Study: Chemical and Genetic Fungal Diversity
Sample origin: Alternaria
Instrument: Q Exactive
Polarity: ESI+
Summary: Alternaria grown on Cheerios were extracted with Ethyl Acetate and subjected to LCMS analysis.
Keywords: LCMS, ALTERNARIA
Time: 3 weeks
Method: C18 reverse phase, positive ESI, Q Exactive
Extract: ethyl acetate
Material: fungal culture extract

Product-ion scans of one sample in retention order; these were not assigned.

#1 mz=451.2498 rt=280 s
100.1119 [0.06]
177.0880 [1.00]
178.0922 [0.04]
207.0986 [0.79]
208.1019 [0.05]
253.1402 [0.11]
283.1508 [0.39]
301.1610 [0.04]
329.1925 [0.06]

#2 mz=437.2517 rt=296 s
81.0698 [0.51]
95.0854 [0.50]
107.0854 [0.47]
121.1009 [0.43]
133.1010 [0.49]
149.0959 [0.51]
159.1165 [0.85]
177.1269 [0.71]
207.1001 [0.43]
315.1946 [0.54]
371.2203 [0.71]
389.2312 [0.58]
401.2272 [0.80]
419.2399 [1.00]

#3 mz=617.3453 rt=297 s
163.0724 [0.18]
165.0881 [0.31]
177.0880 [0.86]
178.0918 [0.16]
195.0986 [0.52]
207.0985 [1.00]
208.1020 [0.19]
223.1296 [0.17]
225.1092 [0.12]
237.1093 [0.21]
239.1246 [0.21]
253.1404 [0.20]
269.1351 [0.13]
283.1508 [0.41]

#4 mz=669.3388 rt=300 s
261.1067 [0.17]
293.1328 [0.12]
325.1589 [0.10]
337.1588 [1.00]
338.1615 [0.08]
369.1848 [0.32]
607.3024 [0.41]
608.3049 [0.06]
639.3283 [0.04]

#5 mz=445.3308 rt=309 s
85.0647 [0.19]
95.0854 [0.23]
97.0647 [0.12]
109.1011 [0.24]
113.0596 [0.16]
121.1010 [0.26]
127.1116 [0.19]
139.1116 [0.14]
175.1116 [0.32]
267.1740 [0.31]
297.2208 [0.21]
409.2693 [0.23]
427.3212 [0.19]
445.3372 [1.00]

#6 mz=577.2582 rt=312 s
177.0880 [0.76]
207.0986 [0.68]
253.1405 [0.03]
261.1066 [0.15]
283.1509 [0.12]
293.1330 [0.06]
337.1588 [0.54]
338.1619 [0.04]
369.1852 [0.06]
381.1850 [0.07]
577.2579 [1.00]

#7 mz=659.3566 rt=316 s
163.0723 [0.21]
177.0879 [1.00]
207.0984 [1.00]
208.1018 [0.04]
239.1245 [0.10]
253.1402 [0.09]
269.1351 [0.10]
283.1507 [0.38]
301.1611 [0.08]

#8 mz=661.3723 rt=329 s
163.0724 [0.05]
177.0881 [0.88]
207.0987 [1.00]
208.1021 [0.05]
253.1405 [0.05]
269.1353 [0.06]
283.1510 [0.62]
284.1536 [0.05]
301.1614 [0.19]
315.1769 [0.06]

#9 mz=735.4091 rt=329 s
177.0881 [1.00]
178.0921 [0.04]
207.0986 [0.85]
208.1022 [0.04]
223.1300 [0.07]
237.1090 [0.05]
253.1383 [0.12]
283.1510 [0.33]
301.1616 [0.06]
329.1924 [0.13]
377.2142 [0.04]

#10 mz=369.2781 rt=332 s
81.0698 [0.22]
93.0698 [0.14]
95.0854 [0.20]
107.0854 [0.18]
109.1010 [0.16]
119.0854 [0.13]
121.1010 [0.15]
133.1010 [0.11]
135.1166 [0.11]
147.1166 [0.11]
159.1166 [0.10]
350.2552 [0.18]
351.2656 [0.16]
369.2756 [1.00]

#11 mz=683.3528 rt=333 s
337.1587 [1.00]
338.1613 [0.09]
369.1847 [0.20]
683.3532 [0.14]

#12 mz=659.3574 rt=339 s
177.0880 [0.97]
207.0985 [1.00]
208.1018 [0.05]
253.1402 [0.10]
269.1351 [0.05]
283.1508 [0.51]
301.1613 [0.14]

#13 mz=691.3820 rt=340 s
163.0722 [0.06]
177.0880 [0.87]
207.0986 [1.00]
208.1020 [0.05]
239.1247 [0.04]
253.1402 [0.10]
269.1347 [0.05]
283.1508 [0.52]
284.1537 [0.04]
301.1611 [0.17]

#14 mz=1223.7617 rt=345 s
616.3656 [1.00]
617.3686 [0.14]
630.3809 [0.58]
631.3840 [0.08]

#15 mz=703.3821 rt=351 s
177.0880 [1.00]
207.0985 [0.95]
208.1019 [0.05]
253.1404 [0.06]
283.1508 [0.43]
301.1613 [0.08]
377.2136 [0.04]

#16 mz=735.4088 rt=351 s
177.0880 [0.90]
207.0986 [1.00]
208.1019 [0.05]
253.1402 [0.07]
269.1350 [0.04]
283.1509 [0.55]
284.1536 [0.04]
301.1613 [0.14]
329.1924 [0.04]
359.2030 [0.05]
377.2136 [0.11]

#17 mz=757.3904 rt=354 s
177.0882 [0.52]
184.0733 [0.07]
207.0987 [0.35]
221.1145 [0.08]
305.1327 [0.13]
310.1480 [0.11]
337.1589 [0.59]
367.1693 [0.24]
369.1857 [0.20]
381.1853 [0.16]
399.1956 [0.09]
413.2110 [0.18]
695.3525 [0.15]
757.3901 [1.00]

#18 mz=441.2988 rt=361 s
69.0699 [0.39]
81.0698 [0.35]
83.0855 [0.15]
93.0698 [0.14]
95.0854 [0.25]
107.0854 [0.24]
109.1011 [0.21]
121.1010 [0.14]
123.1167 [0.29]
161.1323 [0.41]
173.0959 [0.16]
175.1114 [0.19]
423.2899 [0.62]
441.3022 [1.00]

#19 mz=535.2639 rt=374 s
104.9921 [0.75]
407.2546 [1.00]
408.2581 [0.15]
429.2365 [0.49]
430.2397 [0.07]
448.2805 [0.10]
467.2764 [0.05]
489.2578 [0.31]
490.2613 [0.05]

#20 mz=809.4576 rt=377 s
62.9819 [0.09]
321.1795 [0.90]
322.1828 [0.10]
365.1691 [1.00]
366.1726 [0.13]

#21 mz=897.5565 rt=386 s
236.0887 [0.09]
434.2654 [0.08]
450.2603 [0.21]
452.2758 [1.00]
453.2791 [0.17]
468.2708 [0.13]

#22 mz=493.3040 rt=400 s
236.0889 [0.12]
257.1871 [0.04]
434.2655 [0.09]
452.2759 [1.00]
453.2793 [0.15]

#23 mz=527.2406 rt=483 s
287.0292 [1.00]
296.0655 [0.25]
382.1299 [0.16]
410.1248 [0.16]
412.1405 [0.25]
413.1485 [0.46]
414.1558 [0.27]
415.1639 [0.82]
416.1697 [0.19]
448.1986 [0.24]
456.1906 [0.31]
486.2136 [0.39]
504.2244 [0.28]
527.2391 [0.31]

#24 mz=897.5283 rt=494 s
396.1838 [0.18]
413.1477 [0.13]
414.1994 [0.12]
432.2055 [0.28]
450.2201 [0.20]
455.2257 [0.09]
468.2483 [0.48]
486.2545 [1.00]
487.2602 [0.13]
504.2648 [0.26]
509.2703 [0.54]
681.3368 [0.08]
879.5122 [0.49]
880.5148 [0.16]

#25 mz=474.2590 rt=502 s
62.9818 [0.08]
171.9977 [0.03]
173.0057 [0.05]
190.0836 [0.06]
214.0811 [0.03]
229.0681 [0.24]
241.0680 [0.06]
273.0579 [0.22]
403.2079 [0.03]
404.2159 [0.04]
430.2316 [0.05]
434.2652 [0.03]
456.2477 [0.07]
474.2579 [1.00]

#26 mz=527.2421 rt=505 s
287.0293 [1.00]
296.0653 [0.26]
382.1308 [0.16]
399.1332 [0.15]
410.1268 [0.15]
412.1410 [0.23]
413.1498 [0.46]
414.1563 [0.24]
415.1640 [0.73]
448.2007 [0.15]
456.1920 [0.24]
486.2148 [0.35]
504.2249 [0.17]
527.2412 [0.28]

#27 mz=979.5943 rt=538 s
81.0698 [0.02]
95.0855 [0.02]
306.2786 [0.23]
307.2819 [0.05]
365.1044 [0.04]
421.1313 [0.02]
537.3027 [0.31]
538.3063 [0.05]
575.5023 [0.06]
576.5057 [0.02]
699.3537 [0.40]
700.3567 [0.08]
817.5408 [0.05]
979.5935 [1.00]

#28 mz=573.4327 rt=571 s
177.0880 [1.00]
207.0986 [0.54]
253.1404 [0.12]
270.2788 [0.10]
283.1509 [0.15]
329.1925 [0.09]
465.3534 [0.04]

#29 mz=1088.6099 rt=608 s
419.1749 [0.12]
458.2469 [0.25]
472.2627 [0.45]
565.2832 [0.36]
579.2993 [0.25]
637.3397 [0.14]
725.4075 [0.27]
797.4644 [0.58]
798.4701 [0.19]
811.4796 [0.19]
869.5222 [0.80]
870.5265 [0.21]
883.5368 [0.27]
1088.6083 [1.00]

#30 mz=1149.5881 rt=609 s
236.0891 [0.35]
380.2184 [0.32]
412.1565 [0.46]
465.1281 [0.37]
470.1098 [0.31]
484.2117 [0.41]
632.2496 [0.77]
864.4320 [0.87]
865.4352 [0.44]
907.4495 [0.43]
908.4575 [0.49]
912.4935 [0.25]
952.4847 [0.57]
1149.5914 [1.00]

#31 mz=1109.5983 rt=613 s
412.1563 [0.57]
465.1310 [0.78]
483.2050 [0.17]
484.2139 [0.24]
607.2472 [0.15]
609.2596 [1.00]
610.2629 [0.17]
637.2917 [0.18]
680.3097 [0.81]
681.3143 [0.14]
823.4324 [0.32]
841.4414 [0.54]
894.4814 [0.36]
912.4919 [0.59]

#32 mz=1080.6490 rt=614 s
418.2160 [0.14]
419.1746 [0.35]
433.1904 [0.20]
472.2631 [0.46]
579.2996 [0.87]
580.3029 [0.13]
633.3459 [0.30]
651.3566 [1.00]
652.3608 [0.17]
793.4708 [0.11]
811.4800 [0.11]
865.5275 [0.40]
883.5378 [0.43]
884.5466 [0.11]

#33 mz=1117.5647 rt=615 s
236.0891 [0.11]
398.1401 [0.17]
412.1575 [0.20]
465.1313 [0.17]
470.1977 [0.18]
484.2135 [0.23]
488.2079 [0.14]
502.2244 [0.15]
755.3680 [0.18]
827.4270 [0.28]
855.4571 [0.12]
898.4756 [0.35]
899.4770 [0.12]
1117.5643 [1.00]

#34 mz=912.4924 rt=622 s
410.1404 [0.17]
412.1563 [0.60]
413.1605 [0.10]
428.1516 [0.10]
430.1667 [0.62]
483.2065 [0.17]
484.2136 [0.43]
501.2166 [1.00]
502.2224 [0.37]
525.2405 [0.18]
823.4313 [0.10]
841.4418 [0.19]
894.4823 [0.18]
912.4927 [0.23]

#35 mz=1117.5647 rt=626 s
412.1562 [0.80]
430.1674 [0.24]
484.2138 [0.87]
501.2172 [0.23]
502.2242 [0.55]
525.2405 [0.40]
697.3123 [0.21]
769.3844 [0.22]
827.4277 [0.25]
841.4407 [0.46]
898.4761 [0.40]
912.4921 [0.88]
913.4944 [0.22]
1117.5653 [1.00]

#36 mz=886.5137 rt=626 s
111.0440 [0.04]
119.0854 [1.00]
120.0887 [0.08]
133.0646 [0.07]
135.0802 [0.05]
229.0011 [0.06]
427.2506 [0.34]
428.2525 [0.12]

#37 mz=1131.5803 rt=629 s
412.1561 [0.62]
430.1670 [0.20]
465.1310 [0.39]
484.2132 [0.65]
501.2167 [0.21]
502.2237 [0.44]
525.2401 [0.34]
609.2581 [0.31]
697.3112 [0.19]
769.3834 [0.22]
841.4412 [0.47]
912.4918 [0.70]
934.4744 [0.23]
1131.5791 [1.00]

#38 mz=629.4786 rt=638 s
306.1246 [0.04]
362.1873 [0.16]
418.2497 [0.40]
419.2526 [0.06]
474.3121 [1.00]
475.3161 [0.16]
530.3750 [0.44]
531.3785 [0.09]
586.4369 [0.40]
587.4406 [0.09]

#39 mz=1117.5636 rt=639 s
398.1403 [0.46]
412.1573 [0.43]
470.1980 [0.44]
484.2135 [0.48]
488.2079 [0.29]
502.2245 [0.31]
525.2396 [0.24]
683.2963 [0.26]
755.3687 [0.32]
827.4264 [0.63]
855.4579 [0.22]
898.4759 [1.00]
899.4790 [0.30]
1117.5657 [0.59]

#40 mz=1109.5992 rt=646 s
412.1566 [0.71]
421.1408 [0.15]
430.1682 [0.23]
440.1862 [0.16]
465.1309 [1.00]
483.2036 [0.24]
484.2135 [0.33]
501.2160 [0.43]
609.2592 [0.92]
637.2916 [0.23]
680.3094 [0.65]
841.4431 [0.15]
894.4818 [0.33]
912.4901 [0.30]

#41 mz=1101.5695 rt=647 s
198.1124 [0.20]
398.1415 [0.14]
412.1567 [0.36]
451.1158 [0.20]
465.1298 [0.17]
484.2139 [0.24]
582.2369 [0.14]
595.2833 [0.30]
636.3075 [0.15]
811.4318 [0.57]
812.4338 [0.16]
882.4816 [0.87]
883.4833 [0.25]
1101.5682 [1.00]

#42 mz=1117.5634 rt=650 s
412.1562 [0.76]
430.1670 [0.24]
484.2137 [0.75]
501.2174 [0.27]
502.2241 [0.55]
525.2397 [0.38]
697.3108 [0.21]
769.3869 [0.20]
827.4290 [0.18]
841.4412 [0.46]
898.4762 [0.29]
912.4914 [1.00]
913.4963 [0.33]
1117.5671 [0.58]

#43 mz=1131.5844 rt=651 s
412.1561 [0.84]
430.1660 [0.25]
465.1311 [0.33]
484.2137 [0.84]
501.2173 [0.22]
502.2242 [0.54]
525.2402 [0.38]
697.3116 [0.21]
769.3849 [0.23]
841.4415 [0.58]
869.4747 [0.21]
912.4919 [1.00]
913.4937 [0.26]
1131.5811 [0.57]

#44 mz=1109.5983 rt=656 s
412.1561 [0.74]
430.1668 [0.32]
438.1417 [0.19]
440.1882 [0.21]
465.1309 [0.90]
483.2061 [0.30]
484.2133 [0.40]
501.2166 [0.61]
502.2234 [0.23]
609.2590 [1.00]
637.2914 [0.33]
680.3090 [0.68]
894.4813 [0.39]
912.4922 [0.39]

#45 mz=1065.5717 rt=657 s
412.1562 [0.45]
438.1412 [0.27]
465.1310 [0.78]
471.1696 [0.22]
484.2145 [0.21]
596.2529 [0.38]
609.2595 [0.99]
637.2895 [0.36]
650.3235 [0.22]
652.3157 [0.27]
662.3002 [0.26]
680.3089 [1.00]
850.4539 [0.23]
868.4653 [0.41]

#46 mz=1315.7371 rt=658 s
398.1411 [0.37]
412.1571 [0.83]
470.2017 [0.30]
484.2136 [0.94]
488.2066 [0.40]
501.2176 [0.37]
502.2254 [0.74]
525.2422 [0.53]
755.3661 [0.32]
827.4265 [0.67]
841.4368 [0.44]
886.4481 [0.34]
898.4743 [1.00]
912.4894 [0.71]

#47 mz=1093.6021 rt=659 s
412.1556 [0.38]
438.1435 [0.74]
448.1273 [0.30]
465.1309 [1.00]
607.2451 [0.43]
609.2579 [0.65]
610.2613 [0.29]
664.3146 [0.28]
680.3098 [0.70]
681.3094 [0.26]
878.4857 [0.75]
895.7289 [0.49]
896.4975 [0.99]
897.4996 [0.28]

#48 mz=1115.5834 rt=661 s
412.1561 [0.43]
465.1311 [0.24]
484.2138 [0.31]
502.2246 [0.20]
525.2407 [0.15]
596.2531 [0.21]
609.2977 [0.43]
650.3232 [0.17]
825.4468 [0.58]
826.4501 [0.17]
839.4243 [0.14]
896.4969 [1.00]
897.4990 [0.22]
1115.5840 [0.90]

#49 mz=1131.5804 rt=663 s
412.1560 [0.64]
430.1666 [0.19]
465.1310 [0.20]
484.2134 [0.71]
501.2168 [0.22]
502.2241 [0.41]
525.2404 [0.30]
697.3121 [0.17]
769.3840 [0.18]
841.4416 [0.48]
869.4730 [0.15]
912.4922 [1.00]
913.4951 [0.27]
1131.5797 [0.49]

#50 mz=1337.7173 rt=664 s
236.0886 [0.07]
380.2196 [0.08]
412.1569 [0.13]
470.1982 [0.06]
484.2139 [0.16]
502.2237 [0.11]
525.2421 [0.07]
841.4386 [0.06]
909.4291 [0.13]
912.4943 [0.07]
921.4660 [0.09]
923.4445 [0.09]
935.4826 [0.08]
1337.7128 [1.00]

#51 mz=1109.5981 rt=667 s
412.1563 [0.65]
430.1670 [0.30]
440.1891 [0.18]
465.1310 [0.86]
483.2062 [0.28]
484.2135 [0.37]
501.2166 [0.71]
502.2225 [0.25]
609.2589 [1.00]
637.2911 [0.36]
680.3091 [0.88]
841.4407 [0.20]
894.4821 [0.56]
912.4918 [0.51]

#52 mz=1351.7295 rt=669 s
236.0890 [0.09]
380.2189 [0.11]
412.1563 [0.21]
484.2134 [0.27]
502.2238 [0.18]
525.2407 [0.13]
697.3115 [0.09]
769.3854 [0.11]
841.4413 [0.15]
912.4927 [0.11]
923.4453 [0.34]
924.4488 [0.09]
935.4819 [0.16]
1351.7303 [1.00]

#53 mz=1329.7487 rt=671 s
412.1562 [0.36]
430.1669 [0.15]
484.2134 [0.43]
496.2685 [0.13]
501.2166 [0.23]
502.2238 [0.33]
525.2401 [0.27]
697.3122 [0.18]
769.3838 [0.19]
841.4411 [0.43]
869.4727 [0.16]
900.4560 [0.32]
912.4921 [1.00]
913.4944 [0.26]

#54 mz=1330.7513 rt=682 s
412.1564 [0.49]
430.1667 [0.19]
484.2134 [0.57]
485.2181 [0.21]
501.2166 [0.27]
502.2237 [0.43]
525.2407 [0.25]
697.3127 [0.17]
841.4420 [0.44]
842.4442 [0.26]
900.4578 [0.30]
901.4582 [0.25]
912.4921 [1.00]
913.4949 [0.72]

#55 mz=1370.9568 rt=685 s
383.1402 [0.13]
439.2025 [0.42]
440.2067 [0.09]
484.2159 [0.05]
495.2649 [1.00]
496.2687 [0.24]
551.3279 [0.48]
552.3306 [0.15]
607.3898 [0.42]
608.3924 [0.14]
663.4519 [0.69]
664.4541 [0.22]
708.5096 [0.08]
942.4639 [0.07]

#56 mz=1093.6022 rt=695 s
364.0707 [0.28]
412.1558 [0.47]
438.1411 [0.44]
465.1308 [0.88]
467.2111 [0.39]
468.2205 [0.28]
484.2139 [0.38]
499.2004 [0.44]
607.2448 [0.50]
609.2697 [0.35]
680.3104 [0.34]
878.4861 [0.72]
895.7341 [0.28]
896.4941 [1.00]

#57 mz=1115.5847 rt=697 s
412.1561 [0.40]
465.1311 [0.20]
468.2207 [0.13]
484.2135 [0.29]
502.2250 [0.15]
525.2402 [0.15]
596.2533 [0.21]
609.2979 [0.40]
650.3237 [0.17]
825.4477 [0.56]
839.4258 [0.13]
896.4969 [1.00]
897.5007 [0.21]
1115.5851 [0.56]

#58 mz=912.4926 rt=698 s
410.1400 [0.26]
412.1561 [0.91]
430.1668 [0.36]
483.2063 [0.17]
484.2136 [1.00]
485.2198 [0.18]
501.2164 [0.54]
502.2237 [0.57]
525.2400 [0.47]
697.3109 [0.21]
769.3842 [0.17]
841.4409 [0.51]
869.4728 [0.19]
912.4921 [0.59]

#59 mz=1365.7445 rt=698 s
236.0889 [0.13]
380.2185 [0.09]
410.2281 [0.11]
412.1566 [0.20]
484.2139 [0.22]
502.2241 [0.15]
525.2433 [0.10]
841.4423 [0.08]
912.4913 [0.08]
934.4695 [0.10]
935.4744 [0.28]
936.4677 [0.16]
937.4597 [0.11]
1365.7458 [1.00]

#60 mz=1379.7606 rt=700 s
236.0890 [0.07]
410.1402 [0.06]
412.1561 [0.21]
430.1667 [0.07]
484.2134 [0.23]
502.2241 [0.15]
525.2410 [0.11]
697.3117 [0.07]
769.3833 [0.06]
841.4406 [0.09]
912.4916 [0.08]
928.4874 [0.07]
950.4678 [0.09]
1379.7604 [1.00]
